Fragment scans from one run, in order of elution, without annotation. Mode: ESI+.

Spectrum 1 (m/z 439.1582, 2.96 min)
M/Z: 113.0206, 185.0404, 201.0421, 202.0608, 203.0493, 439.1576
rel. int.: 6, 8, 6, 12, 3, 100

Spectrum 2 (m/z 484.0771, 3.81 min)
M/Z: 185.0408, 303.0482, 304.0553, 324.0232, 325.0311, 341.0007, 359.0052, 377.0183, 395.0294, 396.0352
rel. int.: 31, 68, 11, 80, 100, 11, 15, 68, 71, 20

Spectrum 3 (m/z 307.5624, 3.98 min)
M/Z: 89.0361, 117.0306, 135.0436, 137.0575, 145.0271, 161.0105, 163.0390, 164.0416, 179.0192, 218.9923, 237.0059, 255.0134, 273.0276
rel. int.: 9, 10, 25, 11, 17, 5, 100, 6, 4, 6, 12, 19, 23

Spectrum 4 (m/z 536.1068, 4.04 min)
M/Z: 135.0434, 137.0576, 145.0267, 163.0374, 163.0740, 167.0679, 175.0745, 193.0850, 215.0506, 273.0279, 311.1230, 359.0720, 377.0833, 411.0625
rel. int.: 12, 23, 11, 100, 9, 20, 24, 9, 13, 10, 9, 18, 74, 8

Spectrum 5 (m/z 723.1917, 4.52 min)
M/Z: 147.0425, 163.0385, 164.0438, 175.0374, 176.0418, 207.0648, 208.0683, 209.0717, 471.2226, 721.2441
rel. int.: 4, 52, 3, 18, 2, 100, 18, 2, 3, 2

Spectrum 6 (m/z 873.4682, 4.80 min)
M/Z: 111.0436, 129.0528, 147.0640, 163.0370, 211.2065, 237.2212, 239.0912, 255.2305, 256.2339, 257.1006, 275.1104, 293.1221, 309.1164, 473.2356
rel. int.: 10, 24, 28, 9, 12, 28, 19, 100, 18, 11, 15, 28, 9, 23

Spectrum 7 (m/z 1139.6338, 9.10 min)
M/Z: 85.0649, 111.0426, 129.0515, 213.1118, 214.1152, 217.1078, 218.1100, 231.1219, 232.1256, 237.2201, 365.2691, 383.2816, 401.2917, 429.2137
rel. int.: 5, 8, 4, 100, 11, 23, 5, 66, 8, 4, 5, 13, 7, 4

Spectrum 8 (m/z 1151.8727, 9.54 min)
M/Z: 146.9808, 184.0723, 185.0757, 577.5205, 599.5021, 723.4946, 724.4984, 760.5866, 761.5901, 762.5920, 782.5662, 783.5692, 784.5772, 785.5843
rel. int.: 11, 100, 5, 5, 7, 14, 8, 51, 23, 6, 72, 30, 7, 2

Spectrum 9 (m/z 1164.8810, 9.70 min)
M/Z: 146.9805, 184.0728, 599.5015, 723.4946, 749.5082, 760.5884, 761.5969, 782.5679, 783.5750, 784.5706, 786.6030, 787.6074, 808.5842, 809.5878
rel. int.: 7, 100, 4, 12, 6, 28, 17, 47, 24, 6, 19, 8, 23, 12

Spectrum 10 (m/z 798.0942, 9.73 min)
M/Z: 146.9806, 184.0723, 185.0750, 478.3296, 496.2326, 504.3441, 505.3521, 522.2484, 603.5339, 625.5189, 749.5096, 750.5134, 786.6032, 787.5963
rel. int.: 14, 100, 5, 7, 3, 23, 6, 3, 8, 10, 8, 5, 10, 5

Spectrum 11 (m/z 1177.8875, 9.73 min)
M/Z: 146.9812, 184.0727, 625.5192, 723.4995, 749.5103, 760.5869, 761.5912, 782.5694, 783.5729, 786.6035, 787.6064, 808.5854, 809.5881, 810.5911
rel. int.: 9, 100, 7, 6, 8, 18, 8, 30, 13, 34, 16, 45, 22, 6

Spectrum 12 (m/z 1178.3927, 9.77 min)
M/Z: 146.9809, 184.0730, 625.5145, 723.4946, 749.5126, 760.5902, 761.5831, 782.5678, 783.5717, 786.6031, 787.6077, 808.5849, 809.5910, 810.5926
rel. int.: 7, 100, 6, 7, 13, 19, 9, 28, 12, 32, 17, 47, 21, 6

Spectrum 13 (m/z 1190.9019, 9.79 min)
M/Z: 146.9804, 184.0728, 185.0745, 504.3440, 625.5207, 749.5118, 750.5197, 782.5703, 786.6011, 787.6052, 788.6085, 808.5858, 809.5875, 810.5854
rel. int.: 10, 100, 5, 6, 11, 19, 8, 8, 53, 25, 5, 86, 38, 11

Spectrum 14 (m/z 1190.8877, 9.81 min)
M/Z: 146.9803, 184.0728, 185.0751, 504.3468, 625.5221, 749.5122, 750.5156, 782.5613, 786.6021, 787.6069, 788.6143, 808.5835, 809.5886, 810.5911
rel. int.: 11, 100, 6, 5, 9, 19, 8, 7, 48, 28, 8, 79, 35, 13

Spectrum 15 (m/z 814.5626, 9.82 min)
M/Z: 146.9808, 184.0730, 504.3450, 505.3510, 522.2480, 524.2480, 603.5361, 604.5355, 627.5219, 628.5247, 751.5173, 752.5131, 810.5945, 811.5956
rel. int.: 29, 21, 100, 33, 15, 8, 28, 7, 14, 13, 21, 13, 15, 23

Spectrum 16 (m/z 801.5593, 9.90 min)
M/Z: 146.9806, 184.0726, 185.0768, 478.3298, 504.3445, 505.3461, 522.2497, 603.5359, 625.5179, 626.5225, 749.5098, 750.5138, 786.6016, 787.6085
rel. int.: 17, 100, 8, 8, 30, 8, 5, 12, 10, 7, 10, 6, 8, 7

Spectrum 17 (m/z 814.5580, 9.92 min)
M/Z: 146.9800, 184.0695, 504.3465, 505.3532, 522.2499, 603.5333, 604.5417, 605.5445, 627.5230, 628.5317, 751.5190, 752.5225, 810.5908, 811.5943
rel. int.: 20, 10, 100, 30, 16, 15, 12, 12, 14, 13, 11, 12, 15, 29

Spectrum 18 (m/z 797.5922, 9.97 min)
M/Z: 86.0963, 146.9811, 184.0728, 185.0761, 478.3276, 504.3468, 603.5404, 625.5206, 626.5223, 749.5115, 750.5177, 786.5981, 787.6036, 788.6070
rel. int.: 3, 15, 100, 8, 3, 12, 7, 14, 5, 17, 7, 20, 11, 4

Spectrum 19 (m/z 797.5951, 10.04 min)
M/Z: 146.9819, 184.0725, 185.0775, 478.3281, 504.3465, 505.3499, 603.5386, 625.5187, 626.5188, 749.5096, 750.5165, 786.6035, 787.6099, 788.6053
rel. int.: 13, 100, 6, 3, 12, 3, 6, 13, 8, 12, 5, 15, 8, 2

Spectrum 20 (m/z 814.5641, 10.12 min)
M/Z: 146.9802, 184.0737, 504.3462, 505.3515, 522.2488, 603.5331, 604.5361, 605.5376, 627.5206, 628.5345, 751.5132, 752.5206, 810.5875, 811.5923
rel. int.: 36, 15, 100, 23, 15, 20, 9, 15, 15, 8, 11, 14, 17, 26

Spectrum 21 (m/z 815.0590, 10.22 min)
M/Z: 86.0964, 146.9817, 184.0723, 445.2721, 504.3462, 505.3503, 522.2474, 560.2694, 603.5353, 604.5443, 628.5305, 629.5594, 752.5213, 811.5955
rel. int.: 6, 10, 18, 6, 100, 21, 15, 6, 13, 6, 8, 9, 10, 14

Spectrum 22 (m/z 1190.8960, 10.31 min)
M/Z: 146.9809, 184.0724, 185.0759, 603.5359, 625.5156, 626.5208, 749.5120, 750.5145, 786.6027, 787.6046, 788.6149, 808.5842, 809.5901, 810.5963
rel. int.: 8, 100, 6, 4, 8, 4, 15, 6, 50, 21, 6, 77, 35, 8

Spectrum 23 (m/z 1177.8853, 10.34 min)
M/Z: 146.9816, 184.0720, 625.5155, 723.4982, 749.5141, 760.5875, 761.5874, 782.5673, 783.5746, 786.6055, 787.6055, 808.5817, 809.5863, 810.5911
rel. int.: 9, 100, 7, 5, 10, 19, 7, 22, 11, 34, 16, 45, 22, 6

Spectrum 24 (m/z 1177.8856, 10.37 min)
M/Z: 146.9809, 184.0724, 625.5161, 749.5117, 750.5201, 760.5867, 761.5865, 782.5692, 783.5705, 786.6031, 787.6038, 808.5844, 809.5845, 810.5879
rel. int.: 7, 100, 7, 13, 6, 16, 6, 28, 12, 30, 14, 42, 24, 7

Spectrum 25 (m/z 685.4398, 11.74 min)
M/Z: 685.4374
rel. int.: 100

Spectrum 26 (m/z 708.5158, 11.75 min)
M/Z: 439.2048, 495.2665, 496.2676, 497.2726, 551.3293, 552.3352, 553.3297, 607.3924, 608.3946, 609.3965, 663.4539, 664.4580, 665.4612, 708.5170
rel. int.: 6, 62, 19, 3, 93, 28, 3, 98, 47, 10, 100, 47, 13, 3

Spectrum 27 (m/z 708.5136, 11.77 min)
M/Z: 439.2051, 440.2099, 495.2671, 496.2697, 497.2695, 551.3293, 552.3334, 553.3333, 607.3923, 608.3961, 609.4005, 663.4559, 664.4596, 665.4609
rel. int.: 11, 4, 58, 20, 4, 93, 33, 5, 100, 42, 9, 90, 44, 10

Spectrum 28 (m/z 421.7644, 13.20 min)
M/Z: 86.0962, 125.0009, 130.9990, 163.0137, 171.0295, 174.9886, 181.0244, 184.0717, 185.0090, 189.0054, 191.0021, 203.0198, 354.1922, 355.1888
rel. int.: 24, 27, 28, 54, 21, 27, 33, 100, 26, 52, 19, 23, 39, 36

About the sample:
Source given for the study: food metagenome
Instrument: maXis
Preparation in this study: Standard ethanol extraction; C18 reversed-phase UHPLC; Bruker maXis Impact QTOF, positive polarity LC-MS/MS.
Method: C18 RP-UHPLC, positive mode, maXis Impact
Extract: ethanol
Study: GFOP - Food - Plate20 fruit/veg
